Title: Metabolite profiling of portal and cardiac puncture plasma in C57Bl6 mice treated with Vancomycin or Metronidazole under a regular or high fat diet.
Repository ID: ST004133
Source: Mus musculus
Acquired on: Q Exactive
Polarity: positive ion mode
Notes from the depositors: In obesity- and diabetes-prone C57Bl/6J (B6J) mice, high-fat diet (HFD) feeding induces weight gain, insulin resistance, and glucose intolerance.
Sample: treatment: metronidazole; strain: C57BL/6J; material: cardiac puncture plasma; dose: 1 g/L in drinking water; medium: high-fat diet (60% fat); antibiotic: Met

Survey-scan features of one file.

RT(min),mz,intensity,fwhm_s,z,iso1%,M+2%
1.94,288.215,4.2e5,2,-,-,-
1.94,355.260,3.7e5,2,-,-,-
1.94,216.194,3.6e5,2,-,-,-
1.94,132.101,3.1e5,4,-,-,-
1.94,200.200,2.9e5,2,-,-,-
1.94,274.199,2.6e5,3,-,-,-
1.94,183.077,2.5e5,2,-,-,-
1.94,212.163,2.4e5,2,-,-,-
1.94,190.143,2.4e5,3,-,-,-
1.94,716.559,2.1e5,1,-,-,-
1.94,229.133,2.0e5,3,-,-,-
1.94,254.210,1.8e5,2,-,-,-
1.94,230.046,1.7e5,1,-,-,-
1.94,71.085,7.7e5,3,-,-,-
1.94,224.184,3.5e5,5,-,-,-
1.94,216.158,3.3e5,3,-,-,-
1.94,242.173,3.0e5,3,-,-,-
1.94,353.244,2.5e5,2,-,-,-
1.94,249.132,2.4e5,2,-,-,-
1.94,247.053,2.3e5,3,-,-,-
1.94,290.166,2.1e5,2,-,-,-
1.94,766.556,2.0e5,2,-,-,-
1.94,87.043,1.7e5,4,-,-,-
1.94,186.148,1.7e5,4,-,-,-
1.95,207.158,1.9e6,5,-,-,-
1.95,111.020,4.1e5,3,-,-,-
1.95,105.090,3.8e5,4,-,-,-
1.95,198.148,3.1e5,2,-,-,-
1.95,348.222,2.7e5,2,-,-,-
1.95,222.051,1.8e5,2,-,-,-
1.95,76.039,1.7e5,2,-,-,-
1.95,83.060,9.4e5,4,-,-,-
1.95,304.297,5.6e5,5,-,-,-
1.95,131.533,4.5e5,2,-,-,-
1.95,140.999,4.1e5,9,-,-,-
1.95,682.121,3.9e5,4,-,-,-
1.95,647.152,2.8e5,4,-,-,-
1.95,684.119,1.7e5,2,-,-,-
1.96,131.106,3.2e5,5,-,-,-
1.96,73.064,1.8e5,4,-,-,-
1.96,262.178,3.8e5,5,1,28,-
1.96,683.127,3.5e5,4,-,-,-
1.96,208.161,2.8e5,4,-,-,-
1.97,244.062,1.2e6,5,-,-,-
1.97,286.210,9.1e5,5,1,15,-
1.97,269.184,5.8e5,5,-,-,-
1.97,219.021,3.8e5,3,-,-,-
1.97,133.085,2.7e5,9,-,-,-
1.97,131.117,2.7e5,5,-,-,-
1.97,170.117,2.2e5,3,-,-,-
1.97,200.042,1.8e5,5,-,-,-
1.97,87.080,3.8e5,4,-,-,-
1.97,344.225,3.3e5,12,-,-,-
1.97,332.328,3.1e5,6,-,-,-
1.97,130.049,2.3e5,5,-,-,-
1.98,158.026,1.2e6,5,-,-,-
1.98,283.173,4.1e5,9,-,-,-
1.98,140.106,4.3e5,10,-,-,-
1.98,145.060,3.8e5,4,-,-,-
1.99,206.065,3.8e5,4,-,-,-
1.99,334.073,2.8e5,6,-,-,-
1.99,274.076,1.7e6,9,1,8,-
1.99,232.068,6.7e5,6,-,-,-
1.99,300.199,6.6e5,16,-,-,-
1.99,182.018,3.9e5,5,-,-,-
1.99,250.054,2.8e5,6,-,-,-
1.99,113.034,2.3e5,5,-,-,-
1.99,86.096,2.2e5,15,-,-,-
2.00,189.063,3.2e5,4,-,-,-
2.00,114.029,1.8e5,4,-,-,-
2.00,391.050,3.7e5,7,-,-,-
2.00,450.045,2.3e5,8,-,-,-
2.00,251.183,2.0e5,15,-,-,-
2.00,261.088,1.8e5,5,-,-,-
2.01,713.060,1.6e6,8,-,-,-
2.01,338.047,1.4e6,8,-,-,-
2.01,340.044,1.1e6,8,-,-,-
2.01,446.051,1.0e6,9,-,-,-
2.01,717.054,8.0e5,7,1,9,36
2.01,336.050,7.3e5,9,-,-,-
2.01,709.066,7.1e5,8,1,13,-
2.01,174.050,6.7e5,11,-,-,-
2.01,448.048,6.1e5,8,-,-,-
2.01,342.042,4.4e5,9,-,-,-
2.01,179.039,4.2e5,7,-,-,-
2.01,442.056,3.2e5,8,-,-,-
2.01,395.044,1.8e5,8,-,-,-
2.01,715.057,1.2e6,9,-,-,-
2.01,444.053,9.1e5,8,1,11,-
2.01,501.051,5.1e5,8,-,-,-
2.01,177.042,4.5e5,6,-,-,-
2.01,393.047,3.6e5,6,-,-,-
2.01,287.042,3.5e5,5,-,-,-
2.01,495.060,2.2e5,5,-,-,-
2.01,552.057,1.8e5,3,-,-,-
2.02,711.063,1.2e6,9,1,12,-
2.02,499.054,7.0e5,8,-,-,-
2.02,497.057,5.6e5,8,-,-,-
2.02,285.045,5.6e5,8,-,-,-
2.02,283.048,3.2e5,6,-,-,-
2.02,503.048,3.0e5,4,-,-,-
2.02,707.069,1.7e5,6,-,-,-
2.02,74.096,2.3e6,7,1,6,-
2.02,714.058,1.7e5,3,-,-,-
2.02,240.150,1.7e5,14,-,-,-
2.03,256.174,5.4e5,18,-,-,-
2.03,223.987,2.7e5,15,-,-,-
2.03,232.153,1.2e6,7,1,13,-
2.03,276.128,2.7e5,7,-,-,-
2.03,350.251,1.8e5,8,-,-,-
2.04,102.127,4.0e5,8,-,-,-
2.04,184.985,3.0e5,9,-,-,-
2.04,85.039,2.6e5,13,-,-,-
2.05,369.349,1.1e6,14,-,-,-
2.05,460.266,2.8e5,6,1,36,-
2.05,478.194,1.8e5,9,1,27,-
2.06,130.060,4.8e5,18,-,-,-
2.07,79.021,6.0e5,18,-,-,-
2.09,370.352,3.3e5,15,-,-,-
2.13,202.070,1.8e5,7,-,-,-
2.14,250.986,3.5e5,18,-,-,-
2.14,206.080,2.5e5,5,-,-,-
2.21,172.071,5.6e5,8,-,-,-
2.21,146.979,2.8e5,1,-,-,-
2.22,206.101,3.3e5,16,-,-,-
2.22,269.173,2.9e5,11,1,23,-
2.23,171.064,2.0e5,22,-,-,-
2.24,144.981,6.4e5,1,-,-,-
2.24,146.979,3.5e5,1,-,-,-
2.24,189.075,2.2e5,8,-,-,-
2.25,271.152,1.6e6,6,1,16,-
2.25,306.189,2.0e5,8,-,-,-
2.25,253.141,2.9e5,7,1,17,-
2.26,333.188,4.4e5,6,1,20,-
2.26,289.162,4.4e5,9,1,19,-
2.27,300.178,2.6e5,7,-,-,-
2.28,313.160,1.4e6,4,1,17,-
2.28,336.235,9.8e5,5,1,22,-
2.28,371.121,2.5e5,5,-,-,-
2.28,372.125,8.7e5,6,1,18,-
2.29,203.090,2.1e6,7,1,11,-
2.29,220.117,1.6e6,11,1,12,-
2.29,380.334,3.6e5,3,-,-,-
2.29,163.074,1.9e5,5,-,-,-
2.30,253.118,4.4e5,6,-,-,-
2.30,81.069,2.5e5,4,-,-,-
2.30,226.106,2.4e5,7,-,-,-
2.30,151.074,2.9e6,3,1,8,-
2.30,241.142,2.6e6,3,1,12,-
2.30,123.080,2.6e6,3,1,9,-
2.30,173.080,1.7e6,2,1,8,-
2.30,277.162,1.4e6,2,1,11,-
2.30,137.059,1.1e6,2,-,-,-
2.30,234.132,1.0e6,3,1,13,-
2.30,315.131,9.9e5,3,1,25,-
2.30,159.064,7.7e5,3,-,-,-
2.30,489.206,4.2e5,2,1,19,-
2.30,149.059,3.6e5,5,-,-,-
2.30,299.144,3.6e5,2,-,-,-
2.30,181.085,2.8e5,5,-,-,-
2.30,127.075,2.7e5,2,-,-,-
2.30,172.169,2.7e5,2,-,-,-
2.30,373.137,2.6e5,2,-,-,-
2.30,154.085,2.1e5,2,-,-,-
2.30,322.220,1.8e5,3,-,-,-
2.30,458.344,1.8e5,2,-,-,-
2.31,243.121,2.7e6,3,1,12,-
2.31,155.069,1.2e6,2,1,10,-
2.31,225.111,8.7e5,3,1,13,6
2.31,141.054,3.6e5,3,-,-,-
2.31,258.204,2.7e5,2,-,-,-
2.31,540.231,2.1e5,3,-,-,-
2.31,205.106,2.0e5,4,-,-,-
2.31,105.069,2.0e5,5,-,-,-
2.31,391.147,1.7e5,5,-,-,-
2.31,173.116,1.5e6,2,1,7,-
2.31,193.158,1.2e6,2,1,15,-
2.31,141.090,1.1e6,6,-,-,-
2.31,256.225,8.3e5,2,1,20,-
2.31,175.147,7.0e5,2,1,12,-
2.31,261.131,5.4e5,3,1,13,-
2.31,95.085,4.5e5,4,-,-,-
2.31,137.095,4.3e5,4,-,-,-
2.31,209.116,3.5e5,6,-,-,-
2.31,190.143,3.1e5,2,-,-,-
2.31,328.318,3.0e5,2,-,-,-
2.31,278.158,2.3e5,5,-,-,-
2.31,345.142,2.1e5,3,-,-,-
2.31,201.231,1.7e5,25,-,-,-
2.31,211.168,1.7e6,2,1,15,-
2.31,155.106,1.0e6,3,1,12,-
2.31,87.080,4.5e5,3,-,-,-
2.31,105.090,4.3e5,3,-,-,-
2.31,326.303,3.6e5,2,-,-,-
2.31,166.085,3.1e5,3,-,-,-
2.31,250.176,2.4e5,2,-,-,-
2.31,240.194,2.2e5,2,-,-,-
2.31,109.101,2.0e5,3,-,-,-
2.31,265.080,2.0e5,3,-,-,-
2.31,152.070,1.9e5,4,-,-,-
2.31,363.152,1.8e5,2,-,-,-
2.31,303.178,1.7e5,3,-,-,-
2.32,153.090,1.1e6,3,1,13,-
2.32,273.251,9.1e5,2,1,12,-
2.32,217.161,4.4e5,4,-,-,-
2.32,197.153,4.3e5,2,-,-,-
2.32,179.142,3.6e5,2,-,-,-
2.32,300.287,3.3e5,2,-,-,-
2.32,559.170,2.9e5,2,1,28,-
2.32,346.145,2.7e5,2,-,-,-
2.32,161.131,2.4e5,2,-,-,-
2.32,185.030,2.3e5,9,-,-,-
2.32,272.220,2.2e5,2,-,-,-
2.32,466.407,2.1e5,2,-,-,-
2.32,224.090,1.9e5,2,-,-,-
2.32,386.225,1.7e5,3,-,-,-
2.32,285.128,1.1e6,3,1,18,-
2.32,246.058,1.0e6,2,1,10,-
2.32,224.184,7.4e5,3,-,-,-
2.32,131.106,4.6e5,3,-,-,-
2.32,73.064,2.7e5,3,-,-,-
2.32,149.095,2.3e5,6,-,-,-
2.32,218.152,1.9e5,2,-,-,-
2.33,200.163,1.1e6,2,1,13,-
2.33,452.391,4.6e5,2,1,25,-
2.33,438.376,4.5e5,3,1,35,-
2.33,377.168,4.0e5,3,1,22,-
2.33,191.127,2.4e5,3,-,-,-
2.33,343.185,2.2e5,2,-,-,-
2.33,645.287,1.8e5,2,-,-,-
2.33,660.484,1.7e5,1,-,-,-
2.33,289.246,1.7e5,2,-,-,-
2.33,195.101,1.8e6,5,1,15,-
2.33,177.090,1.5e6,4,1,14,-
2.33,232.068,1.2e6,3,-,-,-
2.33,248.147,1.2e6,6,-,-,-
2.33,253.052,1.0e6,3,-,-,-
2.33,279.091,6.3e5,2,1,23,-
2.33,319.126,2.7e5,2,-,-,-
2.33,200.042,2.2e5,3,-,-,-
2.33,252.157,2.1e5,13,-,-,-
2.33,253.103,2.1e5,3,-,-,-
2.33,447.307,2.1e5,2,-,-,-
2.34,308.204,8.9e5,4,1,13,-
2.34,276.178,8.7e5,5,1,20,-
2.34,230.174,7.8e5,2,1,14,-
2.34,212.163,7.4e5,2,1,12,-
2.34,370.059,6.7e5,2,1,12,-
2.34,145.060,4.7e5,3,-,-,-
2.34,189.063,4.2e5,4,-,-,-
2.34,157.036,1.7e5,1,-,-,-
2.34,139.075,7.1e5,3,1,14,-
2.34,424.360,5.9e5,4,1,29,-
2.34,186.148,4.3e5,11,-,-,-
2.34,182.018,3.6e5,3,-,-,-
2.34,159.101,2.8e5,5,-,-,-
2.35,249.031,1.1e6,3,1,10,-
2.35,210.111,2.2e5,5,-,-,-
2.35,275.079,2.5e5,6,-,-,-
2.35,325.037,2.0e5,4,-,-,-
2.36,203.076,1.2e6,7,-,-,-
2.36,276.128,2.4e5,5,-,-,-
2.36,342.064,1.5e6,4,1,13,5
2.36,128.045,6.6e5,7,-,-,-
2.36,219.173,2.1e5,9,-,-,-
2.36,370.352,1.9e5,17,-,-,-
2.36,371.255,1.8e5,4,1,36,-
2.37,424.302,1.1e6,5,-,-,-
2.37,198.148,6.5e5,4,1,12,-
2.37,191.106,3.5e5,3,1,8,-
2.37,302.230,2.8e5,6,-,-,-
2.37,396.329,1.8e5,6,-,-,-
2.37,216.158,7.3e5,5,-,-,-
2.37,144.981,6.0e5,1,-,-,-
2.37,149.026,5.1e5,7,-,-,-
2.37,242.173,4.6e5,4,-,-,-
2.37,146.979,3.7e5,1,-,-,-
2.37,353.245,3.4e5,4,1,25,-
2.38,242.210,6.4e5,6,-,-,-
2.38,407.276,4.7e5,4,-,-,-
2.38,389.265,3.3e5,5,1,31,-
2.38,171.050,3.1e5,7,-,-,-
2.38,425.306,2.9e5,5,-,-,-
2.39,361.136,1.1e6,10,1,21,-
2.39,212.090,3.1e5,7,-,-,-
2.39,174.050,1.0e6,10,-,-,-
2.39,394.219,1.0e6,5,1,28,-
2.40,132.101,1.4e6,3,-,-,-
2.40,171.148,6.2e5,130,-,-,-
2.40,286.210,3.7e5,21,-,-,-
2.40,144.981,3.2e5,1,-,-,-
2.40,146.979,2.1e5,1,-,-,-
2.41,172.132,2.6e6,6,1,10,-
2.41,419.167,2.1e5,7,-,-,-
2.41,228.158,2.0e5,7,-,-,-
2.42,288.214,4.7e5,6,-,-,-
2.42,184.132,3.7e5,8,-,-,-
2.42,202.143,4.2e5,16,-,-,-
2.43,219.021,5.6e5,4,-,-,-
2.43,137.070,1.9e5,6,-,-,-
2.44,223.987,3.4e5,62,-,-,-
2.46,427.322,3.6e5,7,1,17,-
2.46,373.271,7.2e5,7,1,29,-
2.46,372.125,2.3e5,13,-,-,-
2.47,355.260,2.3e5,7,-,-,-
2.47,169.060,1.9e5,7,-,-,-
2.47,426.318,1.3e6,7,-,-,-
2.47,391.281,9.9e5,9,1,27,4
2.47,269.184,4.3e5,23,1,20,-
2.47,682.121,2.0e5,7,1,66,-
2.47,181.052,2.0e5,9,-,-,-
2.47,258.095,1.8e5,14,-,-,-
2.49,144.981,3.7e5,1,-,-,-
2.49,274.199,5.4e5,7,1,16,-
2.51,132.101,2.9e6,15,-,-,-
2.51,216.194,1.4e6,6,1,13,-
2.51,170.117,1.1e6,10,1,10,-
2.51,188.127,5.2e5,11,-,-,-
2.51,332.252,5.0e5,17,1,23,-
2.51,128.106,3.3e5,20,-,-,-
2.51,158.117,2.3e5,15,-,-,-
2.51,272.184,4.2e5,12,1,15,-
2.51,235.168,3.3e5,15,-,-,-
2.51,123.055,1.9e5,9,-,-,-
2.54,251.183,6.7e5,14,-,-,-
2.55,295.046,2.2e5,19,-,-,-
2.55,171.075,2.6e5,13,-,-,-
2.56,363.214,1.4e6,11,1,23,4
2.56,114.029,4.2e5,13,-,-,-
2.57,144.981,6.7e5,1,-,-,-
2.57,86.096,4.5e5,19,-,-,-
2.57,146.979,3.6e5,1,-,-,-
2.58,133.104,1.9e5,16,-,-,-
2.60,156.101,1.2e6,18,-,-,-
2.60,177.090,7.0e5,8,1,12,-
2.60,157.035,2.3e5,13,-,-,-
2.60,247.053,1.0e6,9,1,12,5
2.60,349.235,5.8e5,11,1,26,-
2.61,334.073,2.6e5,6,-,-,-
2.61,288.079,2.3e5,9,-,-,-
2.61,165.075,2.0e5,14,-,-,-
2.61,260.184,1.8e5,11,-,-,-
2.64,173.068,2.3e5,9,-,-,-
2.65,151.005,8.7e5,19,-,-,-
2.65,223.025,7.3e5,19,-,-,-
2.65,128.045,3.9e5,11,-,-,-
2.66,132.101,1.6e6,3,-,-,-
2.67,468.386,1.7e5,14,-,-,-
2.68,193.142,8.2e5,14,-,-,-
2.68,299.147,2.9e5,16,-,-,-
2.68,179.039,1.8e5,54,-,-,-
2.69,194.080,1.4e6,13,-,-,-
2.69,338.047,5.4e5,56,-,-,-
2.69,711.063,4.9e5,57,-,-,-
2.69,715.057,4.5e5,57,-,-,-
2.69,200.127,3.8e5,14,1,12,-
2.69,228.158,2.3e5,13,1,16,-
2.69,135.101,3.6e5,108,-,-,-
2.69,221.091,3.4e5,13,1,14,-
2.69,244.062,1.8e5,56,-,-,-
2.74,174.050,1.7e6,2,-,-,-
2.75,174.111,7.2e5,13,1,10,-
2.75,260.076,3.4e5,15,1,14,-
2.75,234.086,1.3e6,16,-,-,-
2.75,219.075,1.1e6,14,-,-,-
2.75,340.044,4.3e5,56,-,-,-
2.75,273.096,4.1e5,15,1,15,-
2.75,250.986,3.6e5,57,-,-,-
2.75,161.080,3.0e5,17,-,-,-
2.75,717.054,2.7e5,56,-,-,-
2.75,177.042,1.7e5,56,-,-,-
2.78,74.060,5.5e5,10,-,-,-
2.78,259.187,3.2e5,11,-,-,-
2.80,186.111,2.7e5,15,-,-,-
2.80,199.143,1.9e5,7,-,-,-
2.80,263.104,4.6e5,15,-,-,-
2.82,131.044,1.8e5,17,-,-,-
2.83,233.090,7.8e5,12,-,-,-
2.83,248.109,6.3e5,14,-,-,-
2.83,294.138,6.2e5,17,-,-,-
2.83,128.053,3.3e5,20,-,-,-
2.83,218.059,3.0e5,17,1,20,-
2.83,166.052,1.8e5,13,-,-,-
2.83,130.064,2.1e5,11,-,-,-
2.84,249.081,5.8e5,18,1,5,-
2.84,201.101,2.7e5,13,-,-,-
2.84,205.096,2.2e5,14,-,-,-
2.84,243.096,5.4e5,20,1,13,-
2.84,237.168,2.9e5,19,-,-,-
2.84,229.096,2.5e5,13,-,-,-
2.85,292.163,2.4e5,11,-,-,-
2.86,175.053,1.9e5,18,-,-,-
2.87,181.052,3.6e5,18,-,-,-
2.89,76.272,3.2e5,5,-,-,-
2.89,266.057,2.4e5,16,-,-,-
2.89,172.096,2.4e5,13,-,-,-
2.90,165.111,2.7e5,16,-,-,-
2.91,700.566,3.2e5,16,-,-,-
2.91,158.080,2.1e5,13,-,-,-
2.93,76.272,3.8e5,3,-,-,-
